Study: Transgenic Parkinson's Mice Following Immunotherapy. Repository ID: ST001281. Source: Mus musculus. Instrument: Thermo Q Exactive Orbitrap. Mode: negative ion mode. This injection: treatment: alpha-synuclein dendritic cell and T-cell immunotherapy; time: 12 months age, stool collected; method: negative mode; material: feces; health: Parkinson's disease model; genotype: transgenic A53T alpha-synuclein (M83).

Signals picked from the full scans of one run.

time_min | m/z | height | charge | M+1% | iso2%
6.07 | 384.991 | 1.9e4 | - | - | -
6.07 | 636.042 | 1.5e4 | - | - | -
6.08 | 1252.728 | 1.6e4 | - | - | -
6.08 | 409.312 | 2.4e4 | - | - | -
6.08 | 257.908 | 1.8e4 | - | - | -
6.09 | 248.922 | 3.4e4 | - | - | -
6.09 | 580.339 | 2.1e4 | - | - | -
6.10 | 667.002 | 1.7e4 | - | - | -
6.11 | 248.917 | 3.7e4 | - | - | -
6.11 | 520.779 | 2.1e4 | - | - | -
6.11 | 656.931 | 1.7e4 | - | - | -
6.13 | 928.494 | 2.4e4 | 1 | 59 | -
6.13 | 248.985 | 2.2e4 | - | - | -
6.13 | 384.983 | 1.7e4 | - | - | -
6.13 | 1467.721 | 1.4e4 | - | - | -
6.13 | 385.013 | 3.7e4 | - | - | -
6.14 | 249.001 | 5.1e4 | - | - | -
6.14 | 226.990 | 2.8e4 | - | - | -
6.14 | 656.840 | 1.5e4 | - | - | -
6.14 | 851.821 | 1.4e4 | - | - | -
6.15 | 672.993 | 2.1e4 | - | - | -
6.16 | 982.776 | 1.6e4 | - | - | -
6.16 | 514.853 | 1.6e4 | - | - | -
6.16 | 588.431 | 1.4e4 | - | - | -
6.16 | 212.900 | 1.4e4 | - | - | -
6.16 | 918.805 | 1.4e4 | - | - | -
6.17 | 417.338 | 3.7e4 | - | - | -
6.17 | 619.422 | 6.6e4 | 1 | 49 | -
6.17 | 1352.734 | 1.4e4 | - | - | -
6.18 | 248.994 | 2.8e4 | - | - | -
6.18 | 384.999 | 2.1e4 | - | - | -
6.18 | 248.931 | 1.5e4 | - | - | -
6.19 | 474.362 | 2.5e4 | - | - | -
6.20 | 249.001 | 4.0e4 | - | - | -
6.20 | 521.032 | 2.3e4 | - | - | -
6.21 | 988.865 | 2.3e4 | - | - | -
6.22 | 656.839 | 1.9e4 | - | - | -
6.22 | 384.851 | 2.7e4 | - | - | -
6.22 | 984.872 | 1.9e4 | - | - | -
6.22 | 945.781 | 1.8e4 | - | - | -
